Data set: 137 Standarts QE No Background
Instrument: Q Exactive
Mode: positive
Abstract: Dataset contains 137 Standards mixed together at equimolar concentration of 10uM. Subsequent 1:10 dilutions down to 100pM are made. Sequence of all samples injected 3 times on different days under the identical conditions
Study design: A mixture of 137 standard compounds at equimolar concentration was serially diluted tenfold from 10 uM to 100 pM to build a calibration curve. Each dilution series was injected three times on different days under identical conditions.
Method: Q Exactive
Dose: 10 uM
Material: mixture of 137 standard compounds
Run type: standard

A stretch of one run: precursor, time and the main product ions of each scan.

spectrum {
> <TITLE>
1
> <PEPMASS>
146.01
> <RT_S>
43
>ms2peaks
87.0445:100%;
116.0054:38%;
107.0003:13%;
79.0217:10%;
124.9895:7%;
134.9198:4%;
125.0107:4%;
123.9914:4%;
78.0138:3%;
114.9864:3%
}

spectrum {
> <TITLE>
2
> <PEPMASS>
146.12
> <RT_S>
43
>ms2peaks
87.0445:100%;
116.0054:38%;
146.1173:22%;
107.0001:13%;
79.0218:8%;
124.9894:6%;
125.0104:5%;
115.9839:4%;
78.0139:3%;
134.9197:3%
}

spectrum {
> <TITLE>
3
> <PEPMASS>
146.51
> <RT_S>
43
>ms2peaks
87.0445:100%;
116.0054:37%;
107.0002:12%;
79.0217:9%;
78.0139:5%;
124.9897:5%;
84.0812:4%;
115.9840:4%;
117.0030:4%;
125.0102:3%
}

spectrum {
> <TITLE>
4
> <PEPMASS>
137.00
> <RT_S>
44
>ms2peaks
116.0054:100%;
107.0002:39%;
86.0040:27%;
76.9988:13%;
125.0105:6%;
95.0092:6%;
91.0546:5%;
119.0489:4%;
97.9947:4%;
79.0217:4%
}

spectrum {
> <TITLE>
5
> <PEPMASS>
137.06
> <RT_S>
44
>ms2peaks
116.0054:100%;
107.0002:43%;
86.0040:26%;
76.9988:14%;
137.0587:6%;
125.0105:6%;
91.0546:5%;
95.0092:5%;
97.9948:5%;
108.9949:4%
}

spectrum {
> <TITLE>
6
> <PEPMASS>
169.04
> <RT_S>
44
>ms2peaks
169.0376:100%;
139.0165:18%;
109.0151:12%;
152.0114:8%;
108.0167:7%;
151.0948:6%;
131.0070:4%;
130.0111:4%;
138.0181:4%;
100.0097:2%
}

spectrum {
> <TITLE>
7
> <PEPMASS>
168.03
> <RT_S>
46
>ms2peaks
168.0337:100%;
138.0181:11%;
151.0071:9%;
108.0167:9%;
150.0912:5%;
78.0139:2%;
134.0459:2%;
129.0130:2%;
134.9562:1%;
126.0121:1%
}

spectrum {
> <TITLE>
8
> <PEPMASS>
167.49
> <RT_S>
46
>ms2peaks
78.0139:100%;
138.0180:85%;
108.0167:75%;
151.0071:59%;
150.9509:58%;
144.9877:56%;
134.9561:48%;
79.0217:39%;
129.0128:23%;
114.9863:19%
}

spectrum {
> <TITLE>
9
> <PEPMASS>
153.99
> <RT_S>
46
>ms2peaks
137.0597:100%;
79.0218:38%;
150.9510:20%;
91.0546:8%;
119.0493:7%;
124.0060:3%;
123.0084:2%;
78.0139:2%
}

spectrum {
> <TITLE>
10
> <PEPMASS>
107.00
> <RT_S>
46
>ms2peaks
86.0041:100%;
76.9989:42%;
95.0093:21%;
79.0218:8%;
79.0547:7%;
107.0003:3%
}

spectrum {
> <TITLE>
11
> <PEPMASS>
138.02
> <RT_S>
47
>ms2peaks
117.0032:100%;
107.9980:60%;
116.0054:55%;
107.0003:37%;
86.0041:36%;
108.0167:27%;
76.9988:21%;
108.9950:19%;
87.0019:17%;
77.9967:11%
}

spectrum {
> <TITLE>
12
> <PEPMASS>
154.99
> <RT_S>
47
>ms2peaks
138.0630:100%;
79.0218:71%;
78.0139:31%;
152.9467:27%;
81.0175:23%;
150.9508:22%;
124.9916:19%;
120.0531:5%;
137.0597:5%;
92.0580:3%
}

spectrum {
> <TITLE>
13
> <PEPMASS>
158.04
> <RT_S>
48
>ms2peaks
79.0218:100%;
80.0252:69%;
116.0055:24%;
80.0210:23%;
107.0002:9%;
117.0031:3%
}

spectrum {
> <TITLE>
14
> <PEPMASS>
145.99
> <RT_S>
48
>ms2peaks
87.0445:100%;
116.0054:97%;
107.0002:38%;
79.0218:26%;
124.9895:19%;
134.9199:11%;
115.9842:9%;
78.0139:8%;
114.9863:7%;
125.0104:7%
}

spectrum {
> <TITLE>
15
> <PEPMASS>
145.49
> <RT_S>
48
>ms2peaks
79.0218:100%;
123.9916:86%;
114.9864:70%;
116.0054:66%;
134.9197:58%;
87.0446:23%;
107.0003:22%;
116.9093:10%;
124.9895:8%;
86.0041:6%
}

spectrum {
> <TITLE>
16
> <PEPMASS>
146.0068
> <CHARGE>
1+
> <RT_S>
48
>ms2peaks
116.0054:100%;
87.0445:87%;
107.0002:32%;
79.0218:20%;
124.9897:14%;
123.9916:9%;
125.0105:8%;
134.9198:8%;
115.9839:8%;
78.0138:7%
}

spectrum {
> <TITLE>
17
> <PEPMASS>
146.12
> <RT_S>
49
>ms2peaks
116.0054:100%;
87.0445:76%;
107.0002:28%;
146.1175:19%;
79.0218:18%;
124.9895:16%;
115.9844:12%;
125.0106:11%;
123.9915:8%;
78.0140:8%
}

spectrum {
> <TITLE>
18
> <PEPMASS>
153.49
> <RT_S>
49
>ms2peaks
79.0218:100%;
150.9510:55%;
137.0597:36%;
123.0084:34%;
109.0111:17%;
101.0137:7%;
118.0164:4%;
114.9863:4%;
78.0140:4%;
134.9198:4%
}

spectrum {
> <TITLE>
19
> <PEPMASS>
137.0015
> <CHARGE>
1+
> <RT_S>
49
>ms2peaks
116.0054:100%;
107.0002:44%;
86.0040:26%;
76.9988:15%;
125.0106:6%;
97.9947:5%;
95.0092:4%;
79.0218:4%;
108.9951:4%
}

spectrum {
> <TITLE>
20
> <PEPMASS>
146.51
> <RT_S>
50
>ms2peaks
87.0445:100%;
116.0054:93%;
107.0003:53%;
79.0218:19%;
115.9841:12%;
78.0140:11%;
124.9898:11%;
86.0041:9%;
117.0031:7%;
114.9864:6%
}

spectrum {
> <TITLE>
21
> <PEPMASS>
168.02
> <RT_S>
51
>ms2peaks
138.0180:100%;
108.0167:79%;
129.0128:26%;
150.0912:23%;
78.0139:20%;
120.0809:16%;
151.0072:16%;
99.0114:13%;
150.9509:13%;
122.0878:13%
}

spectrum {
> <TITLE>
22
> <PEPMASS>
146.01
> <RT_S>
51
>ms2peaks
116.0054:100%;
87.0445:60%;
107.0001:30%;
79.0217:17%;
124.9893:13%;
125.0106:9%;
134.9196:8%;
115.9842:8%;
123.9916:8%;
114.9866:6%
}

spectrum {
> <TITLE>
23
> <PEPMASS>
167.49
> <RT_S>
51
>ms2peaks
121.0843:100%;
120.0809:16%;
78.0139:14%;
138.0180:13%;
108.0167:10%;
150.9509:9%;
134.9560:8%;
144.9877:8%;
79.0217:5%;
132.0524:4%
}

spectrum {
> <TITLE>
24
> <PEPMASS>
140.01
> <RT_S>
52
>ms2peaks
79.0217:100%;
140.0103:67%;
118.9998:58%;
116.9662:55%;
110.0078:37%;
118.0015:35%;
109.0105:29%;
88.0004:27%;
109.9938:21%;
80.9456:19%
}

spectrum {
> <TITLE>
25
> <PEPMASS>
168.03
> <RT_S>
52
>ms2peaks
168.0337:100%;
138.0180:60%;
108.0167:51%;
120.0808:23%;
122.0877:18%;
129.0128:16%;
150.0912:15%;
78.0139:12%;
151.0071:9%;
99.0115:8%
}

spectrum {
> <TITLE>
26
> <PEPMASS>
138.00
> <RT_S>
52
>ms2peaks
117.0032:100%;
116.0054:67%;
107.9980:64%;
107.0003:44%;
86.0040:40%;
108.0167:38%;
108.9950:27%;
76.9988:23%;
87.0019:16%;
99.9900:12%
}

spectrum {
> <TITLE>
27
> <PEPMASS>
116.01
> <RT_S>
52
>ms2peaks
86.0039:100%;
93.0371:80%;
75.0266:48%;
76.9988:22%;
107.0001:13%;
78.9124:12%
}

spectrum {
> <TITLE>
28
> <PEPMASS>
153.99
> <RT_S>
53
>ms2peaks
137.0596:100%;
79.0218:95%;
150.9510:57%;
123.0082:8%;
124.0059:8%;
91.0545:8%;
78.0140:6%;
119.0494:6%;
81.0174:5%;
80.0252:4%
}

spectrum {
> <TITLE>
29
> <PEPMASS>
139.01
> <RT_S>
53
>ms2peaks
118.0017:100%;
108.9966:49%;
109.0111:33%;
117.0032:29%;
88.0005:27%;
78.9952:12%;
107.9981:12%;
79.0218:12%;
109.0162:11%;
109.9927:11%
}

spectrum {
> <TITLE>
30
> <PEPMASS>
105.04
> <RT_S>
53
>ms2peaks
105.0372:100%;
88.0346:51%;
90.0138:26%;
95.0494:1%
}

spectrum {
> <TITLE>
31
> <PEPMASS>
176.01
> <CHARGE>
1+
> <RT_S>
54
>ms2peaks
116.0055:100%;
107.0002:34%;
146.0068:11%;
125.0106:8%;
137.0016:5%;
97.9948:4%;
86.0041:3%
}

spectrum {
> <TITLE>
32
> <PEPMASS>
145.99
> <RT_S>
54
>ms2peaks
116.0054:100%;
87.0445:56%;
107.0002:40%;
79.0217:23%;
124.9894:15%;
123.9916:10%;
125.0103:10%;
115.9838:8%;
134.9198:7%;
114.9864:7%
}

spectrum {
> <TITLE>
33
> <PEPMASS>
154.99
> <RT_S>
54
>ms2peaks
79.0218:100%;
138.0631:59%;
150.9510:42%;
152.9464:37%;
78.0139:35%;
81.0174:33%;
124.9915:13%;
81.0706:6%;
109.1016:4%;
137.1339:4%
}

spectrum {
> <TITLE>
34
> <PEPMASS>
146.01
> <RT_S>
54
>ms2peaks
116.0054:100%;
87.0445:52%;
107.0002:31%;
79.0217:16%;
124.9897:12%;
125.0105:11%;
115.9840:7%;
134.9196:7%;
123.9914:7%;
86.0042:5%
}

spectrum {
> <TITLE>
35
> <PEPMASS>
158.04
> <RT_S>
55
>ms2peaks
79.0218:100%;
80.0252:69%;
116.0054:22%;
80.0210:22%;
107.0002:7%
}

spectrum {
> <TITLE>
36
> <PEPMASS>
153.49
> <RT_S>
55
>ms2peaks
79.0218:100%;
150.9510:53%;
123.0083:32%;
109.0111:17%;
137.0596:17%;
101.0137:6%;
78.0139:4%;
118.0162:4%;
141.0159:4%;
134.9198:3%
}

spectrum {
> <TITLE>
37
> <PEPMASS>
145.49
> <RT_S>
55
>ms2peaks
114.9863:100%;
79.0217:97%;
123.9915:63%;
116.0054:59%;
134.9196:58%;
107.0002:37%;
87.0445:16%;
116.9093:9%;
115.9839:8%;
105.9809:7%
}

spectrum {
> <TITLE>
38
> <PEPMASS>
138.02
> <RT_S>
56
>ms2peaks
117.0031:100%;
116.0054:62%;
107.9979:60%;
107.0002:40%;
86.0040:38%;
108.0167:30%;
76.9987:24%;
108.9949:19%;
87.0019:19%;
77.9966:10%
}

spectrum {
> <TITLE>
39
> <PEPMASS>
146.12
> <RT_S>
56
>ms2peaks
116.0054:100%;
87.0445:40%;
107.0002:31%;
79.0217:14%;
124.9894:11%;
146.1175:9%;
125.0104:8%;
134.9197:6%;
78.0139:5%;
97.9948:5%
}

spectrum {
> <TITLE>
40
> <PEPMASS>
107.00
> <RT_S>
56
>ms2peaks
86.0041:100%;
79.0548:55%;
76.9988:42%;
95.0092:21%;
79.0217:11%;
95.0496:5%;
107.0001:3%;
90.0304:2%
}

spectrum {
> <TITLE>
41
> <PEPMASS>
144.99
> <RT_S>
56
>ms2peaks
123.9915:100%;
79.0218:91%;
114.9863:72%;
134.9197:54%;
116.9094:10%;
105.9809:6%;
90.9481:4%;
135.9273:2%;
80.0251:2%
}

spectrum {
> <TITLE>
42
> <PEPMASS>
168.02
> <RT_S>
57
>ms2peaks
138.0180:100%;
108.0167:81%;
120.0809:38%;
129.0128:28%;
122.0877:25%;
150.0911:23%;
78.0139:21%;
99.0115:14%;
150.9510:12%;
134.9561:10%
}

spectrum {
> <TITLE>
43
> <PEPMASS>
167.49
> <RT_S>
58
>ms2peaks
121.0843:100%;
78.0139:19%;
138.0180:17%;
120.0809:15%;
108.0167:14%;
150.9509:10%;
144.9876:10%;
134.9560:9%;
79.0217:8%;
123.9916:4%
}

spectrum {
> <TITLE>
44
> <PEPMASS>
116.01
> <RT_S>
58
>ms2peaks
86.0039:100%;
93.0369:67%;
75.0266:56%;
76.9988:48%;
95.0093:41%;
107.0001:35%;
110.0271:9%;
79.0215:9%
}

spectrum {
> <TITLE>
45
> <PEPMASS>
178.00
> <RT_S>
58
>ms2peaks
118.0017:100%;
108.9965:54%;
117.0031:50%;
107.9980:23%;
116.0054:21%;
100.0759:12%;
148.0032:10%;
138.9983:9%;
99.9911:8%;
107.0002:8%
}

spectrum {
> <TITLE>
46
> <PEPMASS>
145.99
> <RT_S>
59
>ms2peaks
116.0054:100%;
87.0445:40%;
107.0002:37%;
79.0217:15%;
125.0105:11%;
124.9897:10%;
115.9842:9%;
134.9194:7%;
123.9916:6%;
86.0040:6%
}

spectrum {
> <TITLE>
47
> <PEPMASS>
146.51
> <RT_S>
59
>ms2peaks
116.0054:100%;
87.0445:40%;
107.0002:37%;
79.0216:15%;
86.0041:13%;
125.0105:10%;
124.9893:9%;
117.0031:8%;
78.0138:6%;
115.9842:6%
}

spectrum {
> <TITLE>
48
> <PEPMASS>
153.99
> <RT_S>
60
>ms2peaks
79.0217:100%;
137.0596:68%;
150.9509:55%;
124.0059:11%;
123.0083:8%;
130.9819:8%;
91.0546:6%;
114.9861:6%;
78.0139:5%;
81.0174:5%
}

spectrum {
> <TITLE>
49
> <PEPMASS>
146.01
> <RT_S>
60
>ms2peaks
116.0054:100%;
107.0003:35%;
87.0445:30%;
79.0218:13%;
125.0105:9%;
124.9895:8%;
115.9838:7%;
134.9198:6%;
76.9988:5%;
78.0138:5%
}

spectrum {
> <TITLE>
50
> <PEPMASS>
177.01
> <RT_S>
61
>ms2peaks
116.0054:100%;
117.0031:75%;
107.0002:49%;
107.9979:39%;
147.0046:12%;
137.9993:10%;
116.9663:8%;
97.9947:6%;
125.0106:6%;
86.0041:5%
}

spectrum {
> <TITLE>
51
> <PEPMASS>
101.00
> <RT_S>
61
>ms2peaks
101.0035:100%;
83.0496:36%;
82.0116:2%;
83.9685:1%;
83.0858:1%
}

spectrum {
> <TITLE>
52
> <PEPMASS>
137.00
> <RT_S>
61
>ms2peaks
116.0054:100%;
107.0002:41%;
86.0040:24%;
76.9988:14%;
125.0105:6%;
95.0092:5%;
97.9949:4%;
108.9952:4%;
79.0217:4%
}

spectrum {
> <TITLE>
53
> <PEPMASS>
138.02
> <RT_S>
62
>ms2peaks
117.0031:100%;
116.0054:68%;
107.9979:36%;
108.0167:33%;
86.0040:33%;
107.0002:21%;
108.9949:18%;
76.9987:14%;
87.0019:13%;
95.0092:8%
}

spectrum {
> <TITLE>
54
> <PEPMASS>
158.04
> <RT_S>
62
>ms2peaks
79.0218:100%;
80.0251:70%;
116.0054:46%;
107.0002:24%;
80.0210:22%;
117.0031:6%;
86.0039:3%;
125.0106:3%;
107.9976:3%
}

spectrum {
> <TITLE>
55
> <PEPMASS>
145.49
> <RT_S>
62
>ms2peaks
114.9863:100%;
79.0217:95%;
123.9915:64%;
116.0053:61%;
134.9196:54%;
107.0002:38%;
87.0445:12%;
115.9841:9%;
116.9093:9%;
105.9809:8%
}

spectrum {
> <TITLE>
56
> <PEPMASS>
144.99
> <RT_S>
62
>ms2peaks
123.9915:100%;
79.0217:81%;
114.9863:70%;
134.9197:53%;
116.9092:10%;
105.9810:4%;
90.9481:3%;
144.9875:2%
}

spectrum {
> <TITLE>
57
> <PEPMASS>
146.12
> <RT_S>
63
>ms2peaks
116.0054:100%;
107.0003:33%;
87.0445:28%;
79.0217:14%;
124.9897:11%;
125.0106:9%;
115.9842:7%;
134.9198:6%;
123.9917:6%;
146.1174:5%
}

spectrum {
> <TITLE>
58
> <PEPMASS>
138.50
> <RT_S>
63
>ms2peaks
117.0032:100%;
118.0017:51%;
116.0055:49%;
108.0168:29%;
107.9981:29%;
86.0041:29%;
108.9963:18%;
87.0019:18%;
107.0002:16%;
109.0111:16%
}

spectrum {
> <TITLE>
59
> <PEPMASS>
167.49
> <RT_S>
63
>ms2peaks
78.0139:100%;
138.0181:93%;
108.0168:68%;
150.9510:62%;
144.9877:62%;
134.9561:50%;
79.0218:43%;
129.0129:25%;
114.9864:20%;
121.0844:20%
}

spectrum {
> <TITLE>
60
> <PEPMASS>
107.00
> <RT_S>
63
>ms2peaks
86.0041:100%;
76.9989:45%;
95.0093:25%;
79.0548:21%;
79.0219:10%
}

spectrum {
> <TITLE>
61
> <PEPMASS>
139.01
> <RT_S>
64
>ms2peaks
118.0018:100%;
108.9966:53%;
109.0112:35%;
88.0005:27%;
117.0032:22%;
107.9981:14%;
109.9929:12%;
78.9951:11%;
79.0218:10%;
87.0020:8%
}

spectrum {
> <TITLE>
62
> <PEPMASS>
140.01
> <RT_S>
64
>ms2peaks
116.9663:100%;
79.0218:36%;
80.9456:27%;
140.0102:25%;
118.9997:18%;
118.0016:12%;
110.0080:10%;
98.9559:10%;
131.9946:9%;
88.0005:8%
}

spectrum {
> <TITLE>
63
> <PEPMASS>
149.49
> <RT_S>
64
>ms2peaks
116.9664:100%;
80.9456:17%;
117.9662:11%;
98.9558:11%;
108.0168:10%;
79.0218:9%;
118.9904:8%;
118.9631:7%;
104.0532:6%;
146.9589:6%
}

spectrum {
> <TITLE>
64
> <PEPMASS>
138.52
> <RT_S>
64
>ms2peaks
117.0032:100%;
107.9980:56%;
118.0018:48%;
116.0055:48%;
108.0168:41%;
86.0041:32%;
108.9965:29%;
107.0002:24%;
87.0019:22%;
76.9988:20%
}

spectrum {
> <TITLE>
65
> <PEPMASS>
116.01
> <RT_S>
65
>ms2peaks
86.0041:100%;
76.9990:44%;
93.0371:43%;
75.0266:40%;
95.0094:23%;
106.9998:21%;
97.9954:6%
}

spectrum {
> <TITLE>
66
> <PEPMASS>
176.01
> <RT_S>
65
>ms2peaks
116.0054:100%;
107.0002:33%;
146.0068:11%;
125.0106:10%;
137.0016:5%;
97.9948:4%;
86.0041:3%
}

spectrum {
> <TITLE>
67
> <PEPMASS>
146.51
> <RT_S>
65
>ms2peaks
116.0055:100%;
87.0445:41%;
107.0002:33%;
79.0217:14%;
117.0029:11%;
125.0107:11%;
124.9897:9%;
78.0140:8%;
76.9989:7%;
86.0042:6%
}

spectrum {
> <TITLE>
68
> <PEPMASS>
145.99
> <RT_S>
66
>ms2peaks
116.0054:100%;
107.0002:34%;
87.0445:26%;
79.0217:15%;
125.0105:11%;
124.9897:11%;
115.9839:8%;
134.9198:6%;
86.0040:6%;
123.9918:5%
}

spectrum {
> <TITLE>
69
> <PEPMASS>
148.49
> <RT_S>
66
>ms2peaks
116.9664:100%;
80.9456:44%;
146.9589:26%;
98.9560:22%;
118.9904:15%;
115.9705:13%;
84.0449:13%;
79.9495:6%;
121.0287:6%;
79.0220:5%
}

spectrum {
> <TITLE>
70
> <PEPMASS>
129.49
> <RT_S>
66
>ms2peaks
108.0167:100%;
109.0149:22%;
99.0115:15%;
101.0054:12%;
100.0013:5%;
86.0041:5%;
116.0051:3%;
100.0099:3%;
76.9988:2%
}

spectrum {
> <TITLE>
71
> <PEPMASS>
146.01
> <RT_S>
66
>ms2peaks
116.0055:100%;
107.0002:34%;
87.0445:28%;
79.0218:15%;
124.9895:11%;
125.0106:11%;
115.9842:7%;
134.9198:7%;
86.0041:6%;
123.9915:6%
}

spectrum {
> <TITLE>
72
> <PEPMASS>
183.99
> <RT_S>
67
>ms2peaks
166.0862:100%;
114.9864:48%;
144.9877:42%;
123.9915:38%;
79.0218:37%;
139.0072:33%;
166.0180:30%;
150.9509:24%;
168.9616:19%;
105.9811:5%
}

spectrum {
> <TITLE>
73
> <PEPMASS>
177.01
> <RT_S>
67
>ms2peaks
116.0055:100%;
117.0032:76%;
107.0003:50%;
107.9980:39%;
116.9664:11%;
147.0047:10%;
137.9994:9%;
97.9948:5%;
125.0107:5%;
126.0086:5%
}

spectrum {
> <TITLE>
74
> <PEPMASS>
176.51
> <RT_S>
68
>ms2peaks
116.0054:100%;
107.0003:59%;
117.0031:9%;
146.0068:9%;
137.0016:7%;
97.9948:6%;
125.0107:6%;
107.9979:5%;
86.0041:4%;
76.9988:2%
}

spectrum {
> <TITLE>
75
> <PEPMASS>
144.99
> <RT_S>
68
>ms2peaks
123.9915:100%;
79.0218:87%;
114.9863:76%;
134.9197:52%;
116.9093:11%;
105.9807:4%;
90.9482:4%
}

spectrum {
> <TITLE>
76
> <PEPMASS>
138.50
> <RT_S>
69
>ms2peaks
117.0032:100%;
107.9980:57%;
118.0017:53%;
116.0054:53%;
108.0168:40%;
86.0040:31%;
108.9964:30%;
107.0002:26%;
76.9988:20%;
87.0019:18%
}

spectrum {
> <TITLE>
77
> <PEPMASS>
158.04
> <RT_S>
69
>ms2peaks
79.0218:100%;
80.0252:68%;
116.0054:50%;
80.0210:22%;
107.0002:18%;
117.0029:7%;
125.0108:6%;
86.0040:3%;
107.9981:3%
}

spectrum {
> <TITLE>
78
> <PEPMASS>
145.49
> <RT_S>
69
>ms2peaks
116.0054:100%;
79.0218:95%;
123.9915:79%;
114.9863:69%;
134.9197:50%;
107.0002:38%;
87.0445:10%;
86.0040:9%;
116.9092:9%;
124.9894:7%
}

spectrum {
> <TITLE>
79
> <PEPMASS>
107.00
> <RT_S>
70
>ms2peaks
86.0041:100%;
76.9988:48%;
79.0547:22%;
95.0093:21%;
79.0218:10%;
107.0003:3%;
91.0545:3%
}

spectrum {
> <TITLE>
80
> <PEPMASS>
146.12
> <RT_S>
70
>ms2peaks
116.0054:100%;
107.0002:30%;
87.0446:22%;
125.0105:12%;
79.0218:11%;
124.9890:8%;
86.0041:7%;
115.9842:7%;
146.1174:6%;
134.9200:6%
}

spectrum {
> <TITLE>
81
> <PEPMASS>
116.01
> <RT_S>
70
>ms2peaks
86.0041:100%;
93.0370:53%;
76.9988:49%;
75.0266:42%;
95.0094:31%;
107.0004:23%;
79.0215:6%;
108.9950:4%
}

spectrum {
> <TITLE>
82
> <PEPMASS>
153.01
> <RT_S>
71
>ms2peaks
79.0218:100%;
123.0084:88%;
150.9509:48%;
109.0110:42%;
101.0137:12%;
118.0163:11%;
141.0161:8%;
132.0133:8%;
114.0029:6%;
139.0001:4%
}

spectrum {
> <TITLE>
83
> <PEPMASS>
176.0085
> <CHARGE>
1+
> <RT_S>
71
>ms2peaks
116.0054:100%;
107.0002:32%;
146.0068:12%;
125.0107:8%;
137.0016:5%;
97.9949:4%;
86.0041:3%;
76.9988:2%
}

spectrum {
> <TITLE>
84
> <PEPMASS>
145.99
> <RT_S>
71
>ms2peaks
116.0054:100%;
107.0002:32%;
87.0446:17%;
79.0217:13%;
125.0105:11%;
124.9895:7%;
86.0042:6%;
134.9197:5%;
76.9988:5%;
123.9916:5%
}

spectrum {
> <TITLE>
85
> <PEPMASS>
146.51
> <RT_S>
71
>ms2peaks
116.0054:100%;
107.0002:32%;
87.0445:21%;
79.0217:10%;
86.0040:10%;
117.0030:9%;
125.0105:8%;
124.9893:7%;
78.0139:5%;
115.9840:5%
}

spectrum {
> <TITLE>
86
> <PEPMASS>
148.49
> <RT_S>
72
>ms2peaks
116.9664:100%;
80.9456:44%;
98.9559:21%;
115.9700:17%;
146.9586:17%;
118.9901:12%;
114.9712:10%;
84.0449:8%;
121.0287:8%;
79.0217:4%
}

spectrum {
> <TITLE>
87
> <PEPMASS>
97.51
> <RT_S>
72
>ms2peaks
86.0041:100%;
76.9988:43%;
95.0093:20%;
79.0218:10%
}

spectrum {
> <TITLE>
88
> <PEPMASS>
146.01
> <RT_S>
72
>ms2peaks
116.0054:100%;
107.0002:32%;
87.0445:17%;
79.0217:12%;
125.0106:10%;
124.9897:8%;
134.9198:7%;
86.0039:6%;
115.9842:5%;
123.9916:4%
}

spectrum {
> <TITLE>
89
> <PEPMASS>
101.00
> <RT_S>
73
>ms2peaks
101.0035:100%;
83.0497:45%;
82.0117:6%;
87.0020:3%;
79.9933:2%;
96.0075:1%
}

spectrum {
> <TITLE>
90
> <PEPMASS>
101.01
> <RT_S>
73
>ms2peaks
83.0496:100%;
82.0116:14%;
87.0022:5%;
88.0007:4%
}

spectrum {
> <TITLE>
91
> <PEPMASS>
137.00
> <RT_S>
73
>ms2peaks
116.0054:100%;
107.0002:43%;
86.0040:26%;
76.9988:14%;
125.0105:6%;
95.0092:5%;
97.9949:4%;
108.9950:4%;
79.0217:4%;
107.9899:2%
}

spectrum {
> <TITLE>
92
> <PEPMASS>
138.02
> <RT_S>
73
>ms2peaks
117.0032:100%;
116.0055:59%;
107.9980:56%;
86.0041:38%;
107.0003:36%;
108.0168:35%;
76.9988:20%;
108.9949:20%;
87.0019:17%;
99.9897:9%
}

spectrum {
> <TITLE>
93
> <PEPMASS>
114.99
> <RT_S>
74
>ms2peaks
97.0651:100%;
90.9482:29%;
79.0549:12%;
79.0218:11%
}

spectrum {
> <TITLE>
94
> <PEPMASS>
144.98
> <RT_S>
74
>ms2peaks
123.9916:100%;
79.0218:89%;
114.9864:71%;
134.9198:53%;
116.9093:9%;
105.9810:5%;
90.9479:3%;
137.9431:2%;
89.9403:2%
}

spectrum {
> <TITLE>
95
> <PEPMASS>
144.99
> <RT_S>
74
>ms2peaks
123.9916:100%;
79.0218:93%;
114.9864:75%;
134.9197:53%;
116.9094:10%;
105.9807:5%;
135.9275:3%;
90.9482:2%
}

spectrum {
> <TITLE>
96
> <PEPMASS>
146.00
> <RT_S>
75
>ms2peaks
116.0054:100%;
107.0003:33%;
87.0446:16%;
79.0218:11%;
124.9896:10%;
125.0104:9%;
86.0042:7%;
115.9843:6%;
123.9914:5%;
76.9987:4%
}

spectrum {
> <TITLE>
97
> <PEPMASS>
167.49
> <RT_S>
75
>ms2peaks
78.0139:100%;
138.0181:99%;
108.0168:68%;
144.9877:65%;
150.9510:55%;
134.9561:54%;
79.0217:42%;
129.0130:25%;
114.9863:22%;
123.9915:18%
}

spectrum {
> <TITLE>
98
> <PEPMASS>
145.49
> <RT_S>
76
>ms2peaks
114.9863:100%;
79.0217:98%;
116.0053:84%;
123.9914:70%;
134.9196:55%;
107.0002:53%;
105.9809:10%;
115.9841:9%;
116.9092:9%;
86.0040:8%
}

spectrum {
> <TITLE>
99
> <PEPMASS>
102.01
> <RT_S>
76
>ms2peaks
97.0081:100%;
84.0530:31%;
84.0450:18%
}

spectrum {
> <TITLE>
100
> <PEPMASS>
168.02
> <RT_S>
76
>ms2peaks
138.0180:100%;
108.0167:76%;
129.0129:27%;
78.0139:23%;
150.0912:17%;
150.9509:16%;
99.0114:13%;
134.9561:11%;
79.0216:11%;
144.9877:10%
}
